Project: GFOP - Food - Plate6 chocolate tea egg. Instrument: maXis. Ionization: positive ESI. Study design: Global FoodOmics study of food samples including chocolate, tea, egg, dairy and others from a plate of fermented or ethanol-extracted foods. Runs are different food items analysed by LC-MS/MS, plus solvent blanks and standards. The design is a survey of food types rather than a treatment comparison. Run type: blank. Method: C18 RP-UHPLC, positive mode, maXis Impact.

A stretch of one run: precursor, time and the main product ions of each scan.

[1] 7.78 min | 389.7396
367.1941;5  361.2047;43  344.1998;25  343.1943;100  228.9777;13
210.9682;19  192.9582;6  172.9500;12  154.9418;13  136.9315;26

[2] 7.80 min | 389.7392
362.2103;7  361.2041;33  344.1990;26  343.1951;100  228.9751;10
210.9679;15  192.9597;6  172.9515;14  154.9426;27  149.0271;6
136.9323;20

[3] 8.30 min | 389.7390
367.1902;5  362.2087;5  361.2072;26  344.1988;23  343.1939;100
228.9803;12  210.9708;5  192.9588;10  172.9525;12  154.9430;14
136.9301;17

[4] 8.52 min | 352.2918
266.2736;2  265.2723;15  264.2689;67  256.2675;3  186.0790;1
185.0770;5  184.0737;100  125.0002;18  98.9848;2  96.0812;1
95.0866;1  86.0983;6  82.0659;3

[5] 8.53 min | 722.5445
722.5450;8  668.4869;3  667.4862;28  666.4828;99  544.4957;4
543.4930;25  542.4912;100  520.5106;8  503.5031;3  502.4966;9
280.2621;3  184.0729;27  146.9821;26  86.0978;6

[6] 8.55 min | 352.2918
266.2741;1  265.2719;14  264.2690;67  256.2647;3  186.0759;1
185.0772;6  184.0739;100  166.0649;1  125.0000;16  98.9859;1
86.0970;5  82.0659;2

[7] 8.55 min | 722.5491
722.5475;7  693.5089;4  668.4922;4  667.4867;25  666.4832;97
544.4962;3  543.4940;23  542.4914;100  521.5118;3  520.5125;7
502.5007;8  184.0737;22  146.9829;20  86.0981;6

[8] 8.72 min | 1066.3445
727.5530;4  726.5610;24  725.5576;45  704.5753;10  703.5728;21
668.4814;2  667.4941;4  666.4834;17  543.4822;2  542.4894;7
186.0736;2  185.0751;6  184.0740;100  146.9813;2

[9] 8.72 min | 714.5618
703.5794;4  668.4913;2  667.4884;9  666.4826;18  574.4952;2
573.4871;8  543.4940;7  542.4909;17  520.5108;2  185.0780;6
184.0737;100  146.9815;4  125.0002;3  86.0960;3

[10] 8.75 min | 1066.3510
727.5658;5  726.5615;23  725.5570;43  705.5894;2  704.5812;9
703.5709;17  668.4969;3  667.4894;6  666.4872;18  543.4863;3
542.4944;5  185.0771;6  184.0736;100  86.0983;2

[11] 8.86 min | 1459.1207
1459.1185;12  939.6187;3  758.5563;2  757.5585;8  756.5531;18
726.5639;2  725.5550;5  705.5818;2  704.5777;9  703.5737;21
666.4855;1  198.0895;2  185.0772;6  184.0737;100

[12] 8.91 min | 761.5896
761.5886;1  759.5645;2  758.5612;9  757.5593;1  626.5225;2
625.5189;18  624.5077;2  623.5031;5  621.4865;1  339.2903;3
186.0780;8  185.0768;20  184.0737;100  125.0011;2

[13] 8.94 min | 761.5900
761.5870;1  759.5617;2  758.5610;8  757.5591;1  626.5231;3
625.5190;19  624.5087;1  623.5023;4  339.2904;3  186.0782;7
185.0767;19  184.0738;100  125.0006;2

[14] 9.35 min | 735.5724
735.5705;3  695.4645;7  601.5114;2  599.5038;21  598.4896;4
597.4846;10  576.5071;2  575.4999;8  313.2751;5  186.0776;3
185.0753;6  184.0736;100  164.0092;14  120.9673;8

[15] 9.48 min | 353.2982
266.2787;3  265.2684;6  264.2708;22  186.0785;3  185.0773;5
184.0737;100  125.0006;12  104.1103;3  86.0946;5

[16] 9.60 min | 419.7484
223.0246;25  211.0266;23  199.0060;19  189.0062;20  185.0084;20
184.0734;100  181.0283;22  169.0102;20  163.0157;84  153.9924;23
140.9879;19  131.0009;27  125.0005;64  86.0975;37

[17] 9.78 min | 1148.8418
782.5609;8  781.5541;29  780.5526;67  760.5768;6  759.5727;21
758.5699;50  722.4819;6  721.4782;19  598.4914;4  597.4857;10
575.5015;3  185.0763;5  184.0739;100  146.9824;7

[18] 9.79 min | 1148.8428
782.5576;8  781.5542;29  780.5513;67  760.5789;5  759.5719;20
758.5701;48  722.4820;7  721.4793;19  598.4902;4  597.4871;9
575.5039;3  185.0759;6  184.0735;100  146.9827;11

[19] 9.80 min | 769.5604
759.5726;6  758.5683;11  722.4828;5  721.4766;9  628.5377;10
627.5336;33  626.5228;11  625.5193;21  598.4887;4  597.4880;7
575.4994;4  185.0779;7  184.0740;100  146.9818;9

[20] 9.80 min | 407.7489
337.1664;27  203.0195;22  199.0249;26  199.0048;31  191.0029;23
189.0050;35  185.0132;24  184.0733;100  181.0266;27  174.9904;35
163.0148;58  153.0173;30  124.9994;49  86.0976;20

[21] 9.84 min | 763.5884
761.5802;3  760.5759;13  759.5717;2  186.0785;10  185.0770;25
184.0738;100  124.9999;3  86.0977;1

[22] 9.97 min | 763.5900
761.5795;3  760.5757;13  759.5731;2  186.0782;10  185.0769;25
184.0737;100  125.0001;2  86.0975;1

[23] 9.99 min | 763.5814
761.5790;3  760.5760;13  759.5721;2  186.0783;11  185.0769;25
184.0737;100  125.0003;2  86.0977;1

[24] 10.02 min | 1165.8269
782.5566;8  781.5537;29  780.5530;66  760.5762;10  759.5740;28
758.5690;41  722.4820;7  721.4778;17  597.4842;8  575.5057;8
502.3299;16  478.3297;8  185.0750;8  184.0737;100

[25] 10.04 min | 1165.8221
1165.8090;9  782.5573;7  781.5563;25  780.5510;58  760.5767;8
759.5749;18  758.5670;42  721.4758;11  597.4833;5  576.5001;5
502.3284;15  478.3286;10  185.0770;5  184.0733;100

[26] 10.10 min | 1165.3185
1165.3077;9  782.5550;8  781.5540;30  780.5495;51  760.5821;6
759.5738;23  758.5669;44  721.4804;8  597.4852;5  575.5020;8
502.3290;14  478.3275;9  185.0749;5  184.0735;100

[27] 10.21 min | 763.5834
761.5792;3  760.5760;14  759.5721;3  627.5347;2  186.0783;11
185.0769;26  184.0737;100  125.0002;3  86.0977;1

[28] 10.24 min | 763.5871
761.5792;3  760.5758;13  759.5727;3  627.5349;1  186.0783;11
185.0769;25  184.0737;100  124.9999;3  86.0976;1

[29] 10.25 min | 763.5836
761.5796;3  760.5760;13  759.5724;2  186.0783;11  185.0769;26
184.0737;100  125.0003;3  86.0977;1

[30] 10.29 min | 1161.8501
807.5701;8  806.5682;19  785.5862;7  784.5828;12  782.5555;11
781.5527;44  780.5516;83  759.5734;17  758.5718;33  722.4833;10
721.4770;23  597.4855;11  184.0739;100  146.9826;12

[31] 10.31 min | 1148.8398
782.5577;7  781.5539;30  780.5513;67  760.5757;6  759.5731;22
758.5688;50  722.4810;7  721.4764;19  598.4914;3  597.4840;11
575.5033;4  185.0765;7  184.0734;100  146.9825;8

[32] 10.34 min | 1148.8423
782.5545;8  781.5537;30  780.5511;72  760.5724;6  759.5737;22
758.5697;55  722.4785;6  721.4766;18  598.4869;4  597.4844;11
575.5023;3  185.0760;6  184.0737;100  146.9828;7

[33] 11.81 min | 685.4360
685.4347;100  683.4427;2

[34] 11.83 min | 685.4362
685.4366;100  683.4388;4

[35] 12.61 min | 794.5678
794.5604;38  792.5709;12  791.5347;12  790.5259;8  735.4907;22
732.4993;13  654.5547;27  653.5485;41  651.5260;9  611.4989;15
589.5196;8  184.0739;100  164.0098;15  146.9819;35

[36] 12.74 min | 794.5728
794.5678;29  791.5717;12  791.5350;11  736.4887;12  735.4946;19
732.4976;7  654.5564;13  653.5547;22  612.5071;15  611.5047;16
608.5139;6  185.0755;7  184.0739;100  146.9825;35

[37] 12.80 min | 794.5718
794.5685;40  791.5692;14  736.5031;8  735.4930;28  732.5071;10
731.5016;8  654.5563;9  653.5496;18  612.5026;8  611.5027;21
589.5146;11  185.0766;8  184.0734;100  146.9823;33

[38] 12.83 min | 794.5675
794.5657;34  792.5670;8  791.5862;12  736.4966;6  735.4910;18
732.5014;11  731.5013;9  655.5607;7  654.5590;11  653.5483;22
611.5038;19  589.5158;7  184.0737;100  146.9832;26

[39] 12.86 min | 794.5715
794.5724;31  792.5780;7  791.5704;9  736.5027;8  735.4913;23
732.4979;10  658.6086;7  654.5548;6  653.5506;15  612.5024;9
611.5026;12  185.0753;8  184.0736;100  146.9817;23

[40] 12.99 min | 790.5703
790.5711;26  788.5175;100  735.4887;14  732.5022;13  731.5011;31
654.5505;7  653.5484;14  649.5162;7  611.5015;14  589.5175;9
439.2223;8  184.0742;90  167.9803;7  146.9823;28

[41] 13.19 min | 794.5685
794.5726;13  792.5873;2  782.5679;2  736.4935;3  735.4948;9
654.5565;6  653.5506;13  649.5168;2  612.5082;3  611.4996;6
589.5175;3  185.0755;5  184.0739;100  146.9825;15

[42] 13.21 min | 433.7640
367.1909;17  359.1679;35  358.1706;44  201.0025;24  191.0047;26
189.0041;27  184.0736;100  181.0206;34  174.9920;25  169.0005;22
167.0074;17  163.0160;98  154.9995;21  125.0007;49

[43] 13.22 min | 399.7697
357.2318;21  340.2255;19  339.2208;100  337.2056;12  335.1680;5
331.2169;18  322.2151;8  321.2112;42  313.2042;18  295.1934;10
184.0735;10  163.0156;21  124.9998;13  86.0975;9

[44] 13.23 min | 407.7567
356.1990;27  355.1943;100  353.1787;23  337.1837;63  336.1765;26
335.1664;70  333.1536;19  189.0047;26  184.0746;36  181.0288;22
163.0159;80  143.0013;19  125.0004;48  86.0977;41

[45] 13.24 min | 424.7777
419.2564;6  371.2261;5  362.2088;5  361.2057;32  355.1930;7
344.1989;21  343.1941;100  341.2364;5  339.2226;8  184.0746;8
181.0281;5  163.0156;18  124.9999;12  86.0978;11

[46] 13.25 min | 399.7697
357.2314;22  340.2255;22  339.2210;100  337.2074;11  335.1659;7
331.2155;19  322.2132;8  321.2106;36  313.2054;15  295.1928;8
184.0738;10  163.0155;24  124.9999;16  86.0983;10

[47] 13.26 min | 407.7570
356.1968;26  355.1936;100  353.1780;31  338.1862;12  337.1845;56
336.1712;19  335.1673;62  333.1530;19  256.0031;23  184.0734;27
181.0278;14  163.0164;60  125.0011;41  86.0975;24

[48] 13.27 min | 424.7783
419.2586;9  361.2069;32  359.2411;5  355.1929;23  344.1996;24
343.1945;100  340.2247;5  339.2223;8  337.1871;7  335.1611;8
184.0736;11  163.0152;24  125.0022;9  86.0971;11
